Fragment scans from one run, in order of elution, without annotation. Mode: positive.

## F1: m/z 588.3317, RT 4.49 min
343.1672 (999), 344.1723 (274), 466.2353 (69), 467.2423 (60), 468.2496 (49)

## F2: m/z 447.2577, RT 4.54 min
110.0751 (50), 124.0793 (112), 134.0304 (67), 140.1102 (59), 253.1946 (54), 351.1859 (46), 375.2368 (999), 376.2391 (229), 445.2578 (59), 447.2581 (897)

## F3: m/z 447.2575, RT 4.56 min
110.0763 (42), 124.0789 (74), 136.0663 (43), 140.1099 (46), 253.1962 (51), 271.2075 (50), 375.2368 (999), 376.2394 (197), 447.2581 (793)

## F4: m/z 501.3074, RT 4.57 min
86.1011 (93), 98.1007 (323), 116.0741 (176), 120.0839 (53), 126.0262 (46), 132.0844 (140), 134.0997 (136), 217.1727 (512), 218.1762 (73), 229.1580 (97), 245.1667 (999), 246.1705 (209), 273.1623 (556), 274.1637 (129), 337.2527 (45), 345.1454 (93), 462.2683 (57)

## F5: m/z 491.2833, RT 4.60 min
86.1012 (26), 120.0829 (46), 149.0995 (30), 233.1684 (65), 261.1615 (26), 333.1740 (26), 351.1874 (70), 369.1957 (64), 419.2626 (641), 420.2662 (160), 489.2462 (29), 489.3209 (74), 491.2834 (999)

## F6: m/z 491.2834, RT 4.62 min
120.0845 (43), 180.1040 (32), 233.1659 (46), 351.1872 (50), 367.1307 (57), 368.1343 (34), 369.1976 (60), 419.2628 (779), 420.2653 (188), 489.3204 (61), 491.2830 (999)

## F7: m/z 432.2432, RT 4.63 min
107.0885 (98), 109.1069 (82), 119.0899 (62), 133.1056 (108), 137.0624 (84), 145.1046 (91), 147.1184 (94), 157.1060 (69), 159.1207 (119), 160.0452 (113), 161.1368 (101), 162.1171 (126), 165.0945 (84), 187.1528 (78), 199.1504 (75), 228.0498 (999), 229.0576 (896), 230.0611 (115), 240.1066 (98), 242.1247 (79), 253.1974 (71), 258.1168 (92), 271.2078 (77), 276.1284 (78), 291.1916 (67), 304.1268 (68), 351.1835 (83), 368.2316 (77), 369.1880 (68), 395.2974 (67), 413.3082 (92), 414.2313 (119), 415.2318 (70), 415.3232 (76), 417.0945 (66), 432.2435 (122)

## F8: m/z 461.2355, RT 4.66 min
84.0851 (55), 105.0739 (47), 107.0894 (40), 109.1054 (45), 116.0751 (51), 120.0854 (102), 121.1030 (45), 126.0255 (46), 130.0532 (56), 132.1057 (90), 135.1190 (59), 137.0622 (74), 144.1059 (158), 145.1080 (46), 148.0094 (50), 148.0618 (47), 149.1363 (50), 157.1034 (45), 159.1170 (66), 173.1330 (41), 180.1039 (51), 185.1389 (44), 201.1673 (47), 211.1447 (41), 215.1788 (46), 228.0480 (89), 289.2164 (41), 331.2092 (145), 389.2160 (999), 390.2189 (155), 403.2320 (96), 459.2314 (83), 459.2789 (81), 461.2363 (935)

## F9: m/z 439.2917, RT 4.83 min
85.0330 (114), 103.0796 (280), 105.0756 (62), 107.0888 (45), 109.1059 (51), 117.0934 (50), 121.1047 (55), 123.0474 (300), 131.0737 (999), 132.0809 (59), 135.1199 (53), 137.0639 (357), 138.0662 (59), 144.1059 (53), 159.1205 (97), 163.0425 (72), 169.1060 (44), 175.1164 (44), 177.0588 (46), 199.1505 (59), 231.1160 (116), 249.1875 (149), 253.1982 (57), 277.1813 (228), 278.1863 (53), 282.2350 (43), 308.0722 (141), 335.2270 (50), 351.0869 (96), 379.2161 (49), 382.3203 (118), 400.3279 (50), 419.2469 (43), 437.2091 (53), 437.2688 (49), 439.2927 (114)

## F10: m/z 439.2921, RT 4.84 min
59.0571 (44), 81.0755 (42), 85.0324 (117), 85.0713 (66), 103.0791 (153), 107.0899 (60), 110.0752 (44), 117.0938 (67), 119.0892 (53), 123.0472 (204), 131.0736 (823), 132.0812 (46), 137.0627 (999), 144.1066 (55), 145.1068 (53), 151.0781 (96), 157.1035 (53), 159.1204 (69), 163.0788 (47), 173.1357 (47), 199.1509 (49), 231.1147 (55), 247.1281 (55), 249.1866 (45), 250.1436 (68), 267.1747 (80), 277.1825 (147), 308.0704 (301), 309.0750 (48), 335.2130 (65), 351.0837 (160), 351.1849 (42), 382.3213 (55), 422.1573 (53), 437.2456 (95), 439.2910 (95)

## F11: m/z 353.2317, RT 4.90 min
91.0580 (106), 95.0544 (69), 95.0879 (88), 107.0887 (109), 109.1043 (74), 119.0901 (133), 123.0465 (76), 124.0438 (96), 133.1059 (122), 135.1198 (113), 137.0993 (73), 143.0888 (78), 145.1021 (73), 146.0681 (62), 147.1212 (150), 153.0878 (67), 157.1017 (145), 159.1208 (100), 161.1349 (135), 171.1176 (65), 184.2051 (77), 196.1278 (82), 197.1352 (98), 198.1858 (114), 200.2032 (982), 202.2206 (163), 211.1513 (97), 213.1634 (69), 223.1555 (73), 227.1154 (64), 227.1429 (77), 245.1610 (68), 297.1823 (77), 351.1877 (96), 351.2158 (131), 353.2320 (999)

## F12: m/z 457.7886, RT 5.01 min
95.0907 (43), 109.1051 (67), 121.1052 (42), 131.0743 (60), 133.1028 (48), 135.1186 (44), 145.1068 (64), 147.1207 (73), 149.0997 (191), 149.1369 (55), 159.1207 (67), 161.1380 (58), 173.1362 (66), 355.2660 (158), 387.2373 (65), 389.2524 (999), 390.2556 (85), 413.2553 (50), 427.1958 (44), 429.2328 (71), 431.2661 (101), 445.2053 (43), 447.2444 (62)

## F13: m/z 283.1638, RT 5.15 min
81.0750 (79), 93.0742 (86), 95.0897 (148), 105.0737 (111), 107.0888 (101), 119.0887 (88), 121.1058 (68), 131.0881 (102), 133.1056 (99), 143.0577 (75), 145.1042 (131), 147.1194 (116), 157.0209 (67), 159.1198 (170), 161.1356 (85), 181.0914 (97), 183.0884 (79), 187.0955 (79), 190.0979 (116), 196.0970 (160), 197.1106 (108), 200.1165 (126), 203.0624 (80), 203.1041 (130), 205.1062 (77), 206.1172 (435), 214.1137 (112), 215.1219 (736), 217.0773 (65), 223.1204 (95), 224.1272 (999), 232.1262 (87), 233.1324 (283), 251.0979 (102), 269.1078 (98), 271.1223 (89)

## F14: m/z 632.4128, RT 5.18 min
159.1200 (83), 161.1347 (42), 195.1387 (45), 199.1506 (28), 337.2528 (89), 355.2646 (603), 356.2678 (146), 357.2722 (30), 373.2746 (168), 374.2764 (33), 391.2846 (61), 410.2609 (75), 411.2197 (35), 419.2607 (43), 419.7688 (32), 429.2323 (154), 430.2369 (32), 437.2736 (45), 445.2259 (46), 446.2787 (58), 446.7786 (31), 447.2423 (386), 448.2446 (92), 449.2464 (28), 463.2385 (30), 465.2528 (239), 466.2573 (101), 483.2622 (88), 536.2373 (48), 605.3951 (28), 605.8998 (32), 614.4072 (55), 614.9056 (40), 615.4088 (39), 623.4043 (35), 632.4133 (999)

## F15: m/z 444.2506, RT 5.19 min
120.0854 (41), 122.0634 (239), 124.0798 (120), 138.0947 (999), 139.0983 (112), 140.1105 (169), 159.1198 (68), 207.1525 (151), 235.1467 (61), 251.1775 (474), 252.1833 (77), 279.1696 (64), 355.2639 (62), 429.2357 (70), 444.2501 (166)

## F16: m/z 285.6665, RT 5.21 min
81.0758 (65), 93.0744 (53), 95.0898 (115), 105.0739 (99), 107.0894 (58), 119.0895 (99), 131.0894 (61), 133.1046 (72), 135.1195 (60), 145.1047 (100), 147.1200 (85), 157.1045 (79), 159.1202 (168), 161.1358 (96), 173.1349 (60), 178.0987 (64), 181.0925 (70), 183.0894 (57), 187.1067 (85), 189.0886 (62), 190.0957 (68), 191.1068 (59), 196.0983 (131), 197.1126 (101), 200.1165 (115), 203.1038 (62), 205.1052 (56), 206.1168 (405), 209.1219 (65), 215.1223 (794), 224.1274 (999), 233.1326 (296), 242.1378 (88), 253.1130 (58), 269.1081 (98), 271.1235 (78)

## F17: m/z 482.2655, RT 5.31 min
86.1006 (51), 158.0996 (122), 162.1150 (64), 169.1363 (62), 176.1101 (249), 177.1133 (42), 188.1464 (88), 241.1558 (72), 245.1668 (41), 289.1920 (215), 290.1968 (44), 317.1788 (248), 318.1844 (51), 335.1905 (999), 336.1944 (129), 353.2007 (685), 354.2037 (109)

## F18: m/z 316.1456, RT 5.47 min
120.0844 (60), 124.0784 (156), 138.0936 (84), 166.0905 (43), 180.1048 (999), 181.1098 (97), 196.0677 (109), 204.0356 (105), 206.0512 (46), 222.0463 (230), 224.0618 (77), 240.0547 (389), 242.0722 (92), 258.0648 (163)

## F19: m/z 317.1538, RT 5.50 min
120.0856 (41), 121.0904 (75), 124.0792 (97), 138.0947 (116), 180.1045 (999), 181.1085 (118), 196.0666 (78), 204.0355 (136), 206.0522 (105), 214.0775 (41), 222.0459 (217), 224.0623 (168), 240.0569 (251), 241.0592 (46), 242.0730 (130), 258.0670 (121)

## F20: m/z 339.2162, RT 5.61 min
91.0578 (40), 95.0918 (43), 120.0852 (44), 121.1032 (52), 124.0788 (69), 138.0927 (50), 146.0644 (40), 161.1383 (58), 180.1043 (999), 181.1069 (128), 204.0029 (54), 204.0366 (92), 206.0503 (77), 222.0100 (57), 222.0447 (117), 224.0620 (171), 228.0495 (555), 229.0561 (100), 240.0571 (208), 242.0718 (191), 258.0687 (90), 264.0200 (75), 282.0316 (116), 329.1226 (48), 339.2157 (148)

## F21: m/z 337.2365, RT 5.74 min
95.0888 (24), 109.1065 (21), 119.0865 (26), 135.1229 (18), 136.0764 (17), 147.1225 (20), 159.1200 (17), 165.0212 (20), 173.1339 (21), 180.1044 (116), 181.1055 (28), 204.0356 (18), 238.0459 (17), 240.0546 (18), 256.0574 (21), 258.0655 (20), 283.0653 (63), 284.0658 (17), 321.2607 (18), 329.1171 (17), 335.2194 (81), 337.2360 (999)

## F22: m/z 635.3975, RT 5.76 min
563.3766 (212), 564.3789 (65), 565.3821 (14), 635.3980 (999)

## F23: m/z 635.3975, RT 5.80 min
563.3767 (200), 564.3812 (61), 565.3798 (10), 635.3973 (999)

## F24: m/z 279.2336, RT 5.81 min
81.0743 (155), 91.0581 (90), 93.0742 (124), 95.0900 (231), 105.0738 (201), 107.0892 (303), 109.1052 (200), 119.0896 (147), 121.1052 (152), 123.0421 (95), 133.1054 (146), 135.1199 (167), 145.1039 (123), 147.1197 (233), 160.0677 (113), 161.1353 (159), 169.0719 (202), 170.0810 (134), 176.0803 (121), 177.0884 (200), 183.0885 (99), 184.0949 (147), 187.1088 (98), 190.0961 (94), 196.0967 (194), 197.1035 (156), 202.1323 (156), 203.0617 (96), 203.1034 (148), 206.1158 (224), 215.1214 (402), 224.1270 (999), 225.1340 (257), 233.1319 (366), 269.1084 (111), 271.1245 (122)

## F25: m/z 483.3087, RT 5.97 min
95.0904 (45), 121.1073 (24), 126.0268 (37), 135.1204 (31), 149.0990 (173), 150.1056 (29), 151.0797 (24), 159.1193 (51), 162.1167 (23), 175.0563 (27), 175.1505 (23), 189.1314 (76), 190.1360 (26), 201.1649 (26), 203.1463 (47), 206.1048 (30), 209.1186 (27), 253.1948 (26), 333.2415 (66), 335.1906 (40), 353.1976 (23), 355.2672 (44), 409.3453 (63), 410.3498 (26), 435.2473 (23), 440.1791 (25), 460.2050 (26), 462.3465 (30), 463.3489 (30), 464.2828 (38), 465.2986 (37), 467.2093 (36), 478.2182 (28), 481.2938 (95), 481.3475 (40), 483.3087 (999)

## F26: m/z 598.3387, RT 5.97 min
146.0627 (248), 162.0582 (999), 163.0622 (89), 190.0523 (523), 191.0555 (42), 192.0666 (51), 208.0632 (830), 209.0658 (92), 245.1556 (58), 337.2508 (60), 355.2647 (684), 356.2686 (187), 462.2690 (40)

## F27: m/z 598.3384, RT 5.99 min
146.0637 (246), 159.1205 (41), 162.0581 (999), 162.1143 (76), 163.0618 (129), 174.0596 (45), 190.0528 (508), 191.0569 (51), 192.0685 (52), 208.0628 (874), 209.0656 (129), 245.1539 (47), 337.2548 (92), 355.2647 (591), 356.2686 (175), 462.2680 (83)

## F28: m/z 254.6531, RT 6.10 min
79.0595 (304), 81.0749 (319), 91.0584 (588), 93.0746 (696), 95.0893 (755), 105.0734 (710), 107.0887 (773), 109.1053 (516), 119.0884 (399), 121.1035 (372), 130.0508 (409), 133.1035 (337), 135.1206 (303), 137.0562 (297), 143.0572 (580), 144.0657 (317), 147.1192 (467), 150.0668 (308), 161.0759 (307), 168.0830 (337), 170.0817 (850), 171.0359 (372), 171.0884 (308), 175.0311 (316), 177.0877 (500), 178.0970 (455), 184.0968 (596), 189.0464 (307), 197.1030 (474), 203.0595 (393), 207.0555 (330), 217.0775 (379), 225.1346 (999), 231.0933 (370), 239.1011 (365), 253.1140 (525)

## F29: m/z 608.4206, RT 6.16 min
215.1811 (42), 339.2684 (47), 357.2802 (999), 358.2831 (230), 359.2853 (44), 410.2588 (46), 411.2665 (45), 429.2313 (79), 431.2469 (163), 432.2508 (45), 447.2426 (224), 448.2452 (45), 449.2571 (399), 450.2615 (108), 465.2554 (57), 467.2687 (154), 468.2715 (44)

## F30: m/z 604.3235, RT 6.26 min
146.0631 (47), 192.0684 (69), 214.0497 (999), 215.0522 (115), 355.2633 (98), 357.2762 (45), 413.2676 (397), 414.2712 (124), 604.3238 (919)

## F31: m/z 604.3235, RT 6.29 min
192.0677 (43), 214.0497 (999), 215.0533 (147), 355.2672 (63), 413.2660 (438), 414.2694 (153), 431.2792 (50), 604.3239 (810)

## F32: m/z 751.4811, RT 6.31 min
131.0745 (10), 137.0627 (7), 679.4578 (75), 680.4657 (24), 681.4674 (6), 751.4809 (999)

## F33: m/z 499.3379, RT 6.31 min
333.2417 (51), 461.2924 (112), 461.7942 (79), 479.3102 (50), 480.3205 (29), 497.3152 (680), 497.8038 (197), 499.3396 (999)

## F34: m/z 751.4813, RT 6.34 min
131.0724 (9), 679.4609 (68), 680.4639 (19), 751.4809 (999)

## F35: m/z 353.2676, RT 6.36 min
81.0751 (120), 93.0747 (97), 95.0899 (104), 105.0734 (154), 107.0881 (88), 109.1054 (190), 119.0888 (166), 121.0315 (89), 121.1054 (223), 123.1216 (105), 131.0905 (74), 133.1051 (318), 135.1203 (274), 145.1045 (114), 147.1196 (272), 149.1349 (221), 159.1222 (79), 161.1360 (146), 173.1322 (73), 175.1506 (81), 177.1298 (68), 179.0373 (999), 185.1353 (78), 187.1506 (103), 189.1313 (76), 189.1666 (73), 195.1399 (111), 201.1655 (94), 203.1833 (73), 215.1829 (248), 221.1576 (102), 229.1975 (100), 247.1727 (125), 275.2033 (70), 351.2501 (68), 353.2665 (526)

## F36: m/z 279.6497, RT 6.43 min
86.1014 (161), 95.0893 (78), 104.1117 (486), 112.9944 (226), 118.9253 (88), 125.0036 (301), 131.0051 (247), 136.9341 (329), 139.0360 (96), 149.0160 (128), 154.9456 (238), 162.9511 (185), 163.0203 (44), 172.9561 (122), 180.9607 (327), 184.0765 (999), 185.0804 (53), 190.9657 (86), 192.9611 (65), 198.9709 (266), 210.9703 (92), 216.9806 (174), 228.9814 (150), 240.1010 (51), 258.0460 (42)

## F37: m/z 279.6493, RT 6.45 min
81.0752 (85), 86.1009 (185), 98.9869 (45), 104.1115 (577), 107.0902 (63), 112.9946 (345), 118.9253 (55), 125.0036 (161), 130.0313 (48), 131.0051 (307), 136.9340 (338), 139.0329 (123), 149.0163 (213), 150.0419 (44), 154.9444 (358), 162.9511 (160), 163.0173 (55), 164.0811 (45), 166.0675 (54), 167.0249 (43), 172.9549 (173), 180.9607 (267), 184.0763 (999), 185.0741 (93), 190.9656 (120), 192.9594 (52), 198.9721 (332), 210.9716 (102), 216.9826 (255), 217.9868 (57), 228.9797 (90), 236.9874 (50), 240.1014 (47), 246.9882 (44), 254.9936 (46), 258.0479 (51)

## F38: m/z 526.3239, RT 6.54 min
95.0908 (20), 126.0264 (50), 131.0740 (165), 142.0308 (28), 149.1020 (22), 165.0942 (136), 168.0755 (23), 174.0923 (18), 180.0761 (17), 181.0834 (23), 182.0852 (17), 184.0755 (18), 189.1277 (23), 201.0957 (30), 223.1280 (22), 230.1209 (54), 247.1336 (19), 259.1414 (49), 319.1714 (19), 327.1840 (25), 337.2783 (44), 449.2559 (18), 487.3364 (19), 490.3141 (316), 490.8133 (223), 491.3238 (42), 523.2677 (20), 523.3265 (23), 524.3246 (22), 526.3234 (999)

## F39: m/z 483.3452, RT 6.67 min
105.0740 (7), 149.0987 (10), 161.1371 (7), 175.1526 (7), 184.0794 (7), 308.2966 (12), 309.2968 (7), 313.2740 (9), 339.2870 (6), 397.2746 (10), 441.3354 (10), 446.2837 (8), 463.2834 (6), 464.2863 (8), 480.2786 (6), 481.3289 (151), 483.3456 (999)

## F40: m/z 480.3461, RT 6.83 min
86.1014 (201), 95.0893 (41), 104.1110 (715), 105.1130 (65), 109.1018 (45), 125.0030 (439), 131.0741 (47), 149.0991 (137), 165.0940 (210), 166.0655 (73), 181.0293 (271), 184.0765 (999), 185.0797 (75), 191.1096 (43), 205.1289 (41), 240.1010 (260), 241.1045 (43), 333.2397 (41), 356.1494 (63), 480.3447 (782)

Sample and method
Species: Mus musculus
Acquired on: impact
Material: feces
Treatment: uninfected control
Health: healthy
Latitude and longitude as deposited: 32.84 N, 117.26 W
Method: LC-MS C18 positive ESI, maXis Impact
Infection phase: post
Time: day 90 post-infection
Extract: 50% methanol
